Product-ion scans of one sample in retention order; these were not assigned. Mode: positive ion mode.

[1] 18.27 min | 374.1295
324.256 5%, 245.034 18%, 231.151 5%, 220.055 4%, 208.987 35%, 203.121 3%, 199.219 3%, 181.081 48%, 176.804 4%, 158.948 9%, 147.992 9%, 146.953 4%, 144.906 36%, 140.971 100%, 129.996 7%, 127.073 17%, 101.950 15%, 96.998 13%, 95.049 4%, 90.889 9%, 86.083 4%, 83.926 9%, 70.005 25%, 69.041 3%

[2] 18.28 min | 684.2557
325.023 3%, 162.908 20%, 144.896 100%, 126.939 32%, 108.995 6%, 96.887 17%, 90.936 6%, 84.922 53%

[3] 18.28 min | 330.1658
286.172 43%, 227.050 40%, 224.979 16%, 223.063 5%, 187.111 54%, 154.153 7%, 148.977 10%, 142.041 4%, 127.088 4%, 115.991 43%, 101.091 4%, 94.989 100%, 91.027 20%, 85.907 5%, 69.936 11%

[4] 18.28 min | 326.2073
213.189 100%, 211.012 5%, 183.009 12%, 126.037 3%, 115.948 14%, 97.992 4%, 86.002 12%, 69.922 38%

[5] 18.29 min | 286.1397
286.143 7%, 240.180 3%, 182.939 4%, 143.058 8%, 139.949 31%, 116.066 5%, 112.007 100%, 69.931 44%

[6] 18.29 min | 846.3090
164.976 4%, 162.999 20%, 144.935 100%, 126.943 35%, 99.033 9%, 96.872 13%

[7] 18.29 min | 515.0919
473.165 3%, 468.946 4%, 439.080 44%, 406.977 4%, 391.135 4%, 349.045 9%, 343.925 3%, 336.942 62%, 320.991 4%, 318.994 3%, 309.035 13%, 308.325 3%, 307.108 5%, 298.965 7%, 294.978 100%, 294.237 10%, 289.219 4%, 277.120 20%, 271.839 9%, 216.877 3%, 192.988 5%, 138.109 4%

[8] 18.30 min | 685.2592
398.383 5%, 340.997 4%, 328.255 9%, 314.220 4%, 268.035 4%, 163.060 7%, 145.973 34%, 144.863 100%, 128.142 4%, 127.046 31%, 98.085 5%, 97.031 10%, 90.869 4%, 86.920 4%, 85.992 6%, 84.947 45%

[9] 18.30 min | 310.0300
293.134 7%, 291.990 26%, 274.167 4%, 265.060 5%, 239.211 3%, 229.953 3%, 214.923 4%, 213.053 100%, 204.793 19%, 198.169 48%, 195.037 5%, 188.896 18%, 187.889 3%, 181.958 4%, 167.859 5%, 165.026 4%, 159.987 4%, 142.136 3%, 139.063 15%, 125.896 17%, 116.024 14%, 109.029 5%, 97.995 8%, 95.020 36%, 69.914 27%, 59.986 15%

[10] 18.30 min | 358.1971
296.053 7%, 264.267 7%, 255.146 10%, 229.056 43%, 227.198 4%, 215.115 15%, 209.033 62%, 202.816 4%, 199.091 15%, 198.066 22%, 197.163 35%, 196.130 15%, 186.088 4%, 181.904 4%, 180.890 100%, 160.105 4%, 141.005 5%, 131.977 24%, 117.020 7%, 116.023 8%, 101.983 10%, 85.937 36%, 83.977 8%, 69.922 58%

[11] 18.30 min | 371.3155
353.955 6%, 339.260 5%, 328.262 4%, 325.672 5%, 307.824 9%, 295.923 4%, 285.120 21%, 275.877 4%, 273.016 4%, 270.122 7%, 262.263 5%, 255.901 4%, 251.137 5%, 228.909 6%, 228.179 6%, 226.088 4%, 223.005 8%, 213.888 5%, 213.130 9%, 205.105 5%, 190.928 10%, 185.061 10%, 149.150 6%, 146.996 32%, 145.865 6%, 142.999 11%, 141.994 5%, 130.036 5%, 129.089 73%, 125.013 6%, 111.035 100%, 100.961 60%, 91.058 24%, 82.972 8%, 72.927 11%, 70.881 12%

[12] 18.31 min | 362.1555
362.153 3%, 327.096 3%, 315.728 3%, 285.964 4%, 253.090 3%, 215.008 4%, 201.079 31%, 187.127 100%, 185.125 10%, 183.083 42%, 175.052 3%, 169.927 4%, 169.089 7%, 154.158 4%, 148.017 16%, 141.988 12%, 140.917 7%, 133.986 11%, 130.037 5%, 127.037 10%, 116.049 6%, 102.036 5%, 101.098 3%, 87.963 9%, 86.032 11%, 84.029 5%, 71.913 26%, 69.932 19%

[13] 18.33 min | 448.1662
208.020 3%, 162.903 8%, 162.062 4%, 144.872 100%, 126.954 47%, 126.051 5%, 108.920 7%, 106.887 5%, 96.975 20%, 90.909 11%, 84.906 77%, 68.967 5%

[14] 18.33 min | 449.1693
385.335 6%, 383.100 3%, 380.286 3%, 359.333 3%, 352.361 4%, 312.890 4%, 311.209 4%, 304.862 5%, 253.836 5%, 250.011 5%, 208.005 5%, 193.953 3%, 191.875 3%, 187.197 4%, 164.062 9%, 163.045 8%, 162.033 3%, 145.956 47%, 144.842 100%, 128.015 27%, 126.954 62%, 114.969 5%, 109.942 5%, 106.981 8%, 102.971 6%, 99.908 5%, 98.913 10%, 97.996 13%, 96.962 22%, 92.049 7%, 91.035 18%, 86.042 28%, 84.968 98%, 69.899 8%, 60.900 9%

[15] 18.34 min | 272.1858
253.964 4%, 225.979 9%, 219.080 9%, 208.189 4%, 198.150 4%, 194.967 6%, 191.002 4%, 182.132 4%, 181.082 10%, 167.994 8%, 155.913 3%, 149.046 7%, 144.098 7%, 140.148 18%, 138.957 7%, 135.923 4%, 134.898 12%, 132.993 4%, 124.944 4%, 123.091 100%, 121.027 14%, 115.097 28%, 109.844 4%, 109.051 4%, 99.024 4%, 96.939 7%, 94.969 9%, 92.913 6%, 85.111 5%, 83.989 24%, 82.949 6%, 80.907 34%, 78.959 6%, 74.108 7%, 71.094 6%, 67.028 5%

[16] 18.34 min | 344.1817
327.142 19%, 326.175 4%, 312.039 4%, 310.168 14%, 309.045 40%, 281.064 5%, 268.033 4%, 267.026 18%, 239.985 4%, 239.131 33%, 237.055 7%, 233.111 3%, 231.123 7%, 230.163 9%, 229.146 100%, 228.232 3%, 212.991 19%, 211.126 15%, 201.053 25%, 195.973 12%, 195.125 12%, 185.067 83%, 183.059 26%, 166.947 15%, 165.018 3%, 132.176 4%, 125.102 9%, 123.909 4%, 116.011 9%, 106.973 4%, 100.055 5%, 90.973 9%, 87.979 7%, 86.004 18%, 71.931 6%, 70.912 10%

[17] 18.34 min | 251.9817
245.255 5%, 243.931 5%, 241.868 11%, 241.068 3%, 237.887 15%, 234.158 4%, 224.006 31%, 215.980 15%, 212.059 6%, 206.223 12%, 197.881 57%, 194.129 3%, 192.096 4%, 188.149 5%, 182.211 4%, 179.923 23%, 174.860 4%, 174.142 7%, 163.971 3%, 161.818 4%, 136.036 100%, 131.943 4%, 120.929 3%, 117.941 4%, 104.083 35%, 99.080 4%, 80.933 4%, 74.873 5%

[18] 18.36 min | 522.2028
504.336 5%, 418.764 8%, 401.142 9%, 374.134 3%, 325.180 4%, 205.040 3%, 162.980 67%, 144.933 100%, 126.941 58%, 114.888 4%, 108.998 6%, 102.853 4%, 96.932 29%, 95.991 3%, 90.891 51%, 86.949 4%, 84.905 64%, 72.970 4%

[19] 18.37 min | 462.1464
429.058 6%, 358.874 100%, 358.101 3%, 342.906 6%, 341.055 53%, 325.041 10%, 298.835 4%, 284.708 5%, 224.913 8%, 223.066 5%, 166.912 11%, 148.970 36%, 91.056 16%, 72.939 12%

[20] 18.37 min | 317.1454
257.047 3%, 241.061 11%, 170.899 11%, 146.962 48%, 143.007 20%, 129.964 97%, 128.992 12%, 125.995 7%, 100.974 8%, 83.899 100%, 59.909 7%

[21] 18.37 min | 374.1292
342.033 4%, 338.069 4%, 330.329 4%, 327.946 4%, 312.056 4%, 245.094 19%, 227.230 4%, 216.906 3%, 208.989 21%, 200.167 5%, 181.031 43%, 163.063 5%, 158.922 6%, 147.971 17%, 144.975 30%, 144.106 4%, 140.961 100%, 129.995 10%, 127.028 18%, 101.861 12%, 96.917 9%, 91.004 5%, 86.051 4%, 84.967 44%, 84.115 10%, 70.093 19%

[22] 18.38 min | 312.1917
213.052 100%, 197.006 4%, 190.925 5%, 182.147 3%, 169.022 15%, 116.020 20%, 98.009 3%, 72.003 9%, 70.037 58%

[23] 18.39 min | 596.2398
487.966 3%, 424.088 4%, 379.133 4%, 358.939 3%, 356.194 10%, 353.079 4%, 331.916 3%, 324.291 7%, 311.971 4%, 255.001 8%, 180.911 3%, 176.062 4%, 170.062 3%, 162.890 100%, 155.897 9%, 149.028 4%, 144.871 83%, 126.954 26%, 116.852 5%, 96.931 11%, 92.887 22%, 90.888 34%, 83.076 4%, 74.954 3%

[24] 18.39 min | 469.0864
450.846 7%, 419.187 7%, 407.042 4%, 404.880 6%, 401.112 7%, 395.173 8%, 393.404 4%, 381.376 5%, 380.315 4%, 369.176 6%, 354.129 4%, 344.691 6%, 337.100 22%, 324.889 5%, 321.862 4%, 311.056 7%, 308.922 6%, 306.015 5%, 304.323 8%, 301.999 7%, 301.350 4%, 294.984 100%, 288.983 6%, 287.125 4%, 277.002 18%, 258.875 4%, 249.248 8%, 242.926 10%, 227.100 13%, 216.926 12%, 208.113 6%, 190.842 7%, 187.163 5%, 179.986 6%, 167.906 5%, 148.931 4%

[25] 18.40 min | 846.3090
325.129 7%, 162.961 14%, 144.899 100%, 126.873 52%, 108.959 5%, 97.011 8%, 91.116 4%, 85.009 55%

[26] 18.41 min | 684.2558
560.216 4%, 420.144 4%, 396.086 4%, 386.070 3%, 341.224 4%, 327.971 4%, 325.013 12%, 298.982 4%, 162.980 19%, 144.934 100%, 127.033 38%, 109.010 9%, 96.996 17%, 91.061 4%, 72.964 4%

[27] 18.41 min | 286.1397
143.132 4%, 139.947 27%, 112.022 100%, 69.893 44%

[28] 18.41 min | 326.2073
213.054 100%, 183.065 12%, 115.962 15%, 98.067 4%, 85.967 12%

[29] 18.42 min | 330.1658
286.126 30%, 227.067 20%, 224.952 29%, 223.020 11%, 187.039 100%, 148.973 21%, 142.061 14%, 141.044 3%, 126.996 10%, 116.029 94%, 101.045 7%, 98.889 3%, 94.944 38%, 90.965 34%, 87.977 5%, 85.979 3%, 82.904 3%, 71.994 12%, 69.892 20%

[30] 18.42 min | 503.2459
486.172 13%, 458.436 20%, 375.107 100%, 358.181 3%, 357.148 24%, 329.133 4%, 301.125 4%, 298.873 10%, 297.931 3%, 246.999 8%, 242.997 3%, 229.782 4%, 229.014 57%, 188.927 3%, 170.080 6%, 100.049 5%

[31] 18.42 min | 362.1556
326.695 4%, 285.137 12%, 272.021 5%, 271.098 3%, 247.134 16%, 243.764 5%, 232.983 6%, 229.085 4%, 215.248 3%, 214.215 5%, 212.982 4%, 200.958 48%, 187.077 100%, 184.990 12%, 183.032 81%, 181.070 4%, 170.214 4%, 169.031 10%, 167.881 4%, 167.079 7%, 156.964 3%, 156.006 12%, 155.126 7%, 147.972 5%, 143.108 7%, 142.044 12%, 138.107 6%, 133.987 26%, 129.993 4%, 116.030 9%, 101.880 11%, 87.923 13%, 73.975 6%, 72.004 25%, 69.889 15%

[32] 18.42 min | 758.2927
204.041 4%, 202.888 5%, 162.950 100%, 161.899 11%, 145.022 93%, 144.085 4%, 126.929 36%, 97.002 33%, 93.089 23%, 90.893 39%, 74.911 9%, 60.897 7%

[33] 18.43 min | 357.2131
339.194 5%, 322.329 5%, 293.082 4%, 280.960 4%, 269.962 5%, 262.931 3%, 244.001 5%, 242.128 10%, 235.065 3%, 229.084 5%, 224.830 5%, 224.096 20%, 214.184 65%, 206.931 3%, 201.993 3%, 196.984 100%, 196.105 96%, 187.180 6%, 186.005 3%, 180.935 3%, 168.981 6%, 141.051 16%, 129.025 17%, 125.012 4%, 115.975 65%, 100.987 11%, 82.929 5%, 69.976 9%

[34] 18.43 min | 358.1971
314.269 3%, 297.931 3%, 282.068 5%, 229.164 34%, 225.251 5%, 215.071 6%, 211.080 5%, 209.083 61%, 208.251 4%, 199.139 9%, 198.069 16%, 197.021 9%, 196.069 5%, 182.989 6%, 181.002 100%, 145.024 4%, 131.994 21%, 130.845 3%, 117.124 3%, 116.032 7%, 115.118 3%, 100.946 3%, 87.048 5%, 86.092 47%, 83.935 10%, 69.960 43%

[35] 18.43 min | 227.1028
209.051 7%, 194.937 17%, 181.074 7%, 166.985 4%, 164.921 12%, 163.136 5%, 152.966 3%, 151.043 10%, 149.100 19%, 139.000 11%, 137.080 6%, 135.018 8%, 131.044 8%, 124.977 5%, 122.940 34%, 121.060 14%, 116.027 100%, 111.135 11%, 109.048 9%, 107.066 14%, 97.046 4%, 94.951 6%, 92.907 4%, 91.000 3%, 84.932 7%, 84.003 90%, 80.999 6%, 69.916 65%

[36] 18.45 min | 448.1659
267.965 5%, 250.055 7%, 209.032 4%, 207.961 12%, 190.023 4%, 162.832 9%, 152.068 7%, 144.983 100%, 144.141 6%, 126.973 51%, 126.094 10%, 108.901 12%, 107.015 5%, 98.889 13%, 96.921 19%, 90.875 14%, 68.900 5%

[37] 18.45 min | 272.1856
254.046 8%, 237.023 4%, 226.017 9%, 219.145 6%, 198.160 4%, 192.105 5%, 184.103 6%, 180.988 11%, 179.899 5%, 173.029 5%, 168.061 13%, 165.941 7%, 163.040 11%, 152.976 5%, 151.932 7%, 150.934 8%, 143.947 5%, 140.067 21%, 139.104 6%, 137.074 7%, 135.000 8%, 133.026 5%, 129.151 5%, 124.929 4%, 123.053 72%, 121.162 7%, 114.956 16%, 111.066 6%, 107.003 5%, 97.022 12%, 95.118 11%, 87.949 7%, 83.943 30%, 82.943 13%, 80.946 30%, 57.916 100%

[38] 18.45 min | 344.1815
327.055 21%, 310.036 20%, 309.126 26%, 284.022 3%, 281.272 4%, 268.062 3%, 267.094 15%, 245.022 3%, 244.224 4%, 240.017 16%, 238.985 25%, 237.010 3%, 230.122 18%, 229.069 59%, 221.040 5%, 213.016 11%, 212.194 4%, 201.145 65%, 196.003 10%, 195.017 3%, 184.997 61%, 184.020 6%, 183.104 35%, 167.904 3%, 167.029 10%, 156.019 12%, 126.007 4%, 125.012 7%, 115.960 62%, 102.060 6%, 100.086 3%, 91.099 4%, 88.009 6%, 85.947 15%, 71.947 12%, 69.910 100%

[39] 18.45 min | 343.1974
326.139 4%, 325.373 4%, 311.303 3%, 309.112 100%, 308.154 9%, 281.203 5%, 267.081 27%, 266.128 14%, 263.162 8%, 239.096 81%, 229.003 48%, 220.034 6%, 213.010 3%, 211.028 4%, 210.019 4%, 199.933 7%, 195.779 3%, 194.789 13%, 184.051 8%, 183.053 6%, 181.944 5%, 181.198 4%, 167.920 3%, 163.024 6%, 150.005 4%, 125.139 7%, 115.982 6%, 104.992 4%, 87.024 5%, 85.918 11%, 70.022 41%

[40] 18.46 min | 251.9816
242.235 6%, 234.142 16%, 224.025 36%, 219.997 14%, 217.101 5%, 215.848 13%, 211.934 6%, 207.971 9%, 206.140 12%, 201.864 5%, 197.924 57%, 193.894 6%, 192.192 15%, 188.954 8%, 188.157 6%, 181.867 7%, 180.008 42%, 178.031 5%, 175.188 5%, 170.993 9%, 166.072 4%, 161.863 9%, 151.057 4%, 149.061 9%, 135.948 100%, 135.072 7%, 132.062 7%, 127.171 4%, 117.017 6%, 110.060 6%, 105.080 6%, 104.069 33%, 101.920 7%, 99.004 13%, 83.079 4%, 74.936 4%

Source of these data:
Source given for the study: grassland soil
Mass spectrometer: Orbitrap Fusion
Preparation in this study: Soil extracted with water; analysed by LC-MS on an Orbitrap Fusion.
Study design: Water extract of grassland soil from a prairie biological station was analysed by LC-MS as a tutorial dataset.
Material: soil
Method: Orbitrap Fusion
Setting: prairie grassland
Extract: water
Data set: Konza Prairie soil LCMS analysis
Keywords: soil, metals, grassland
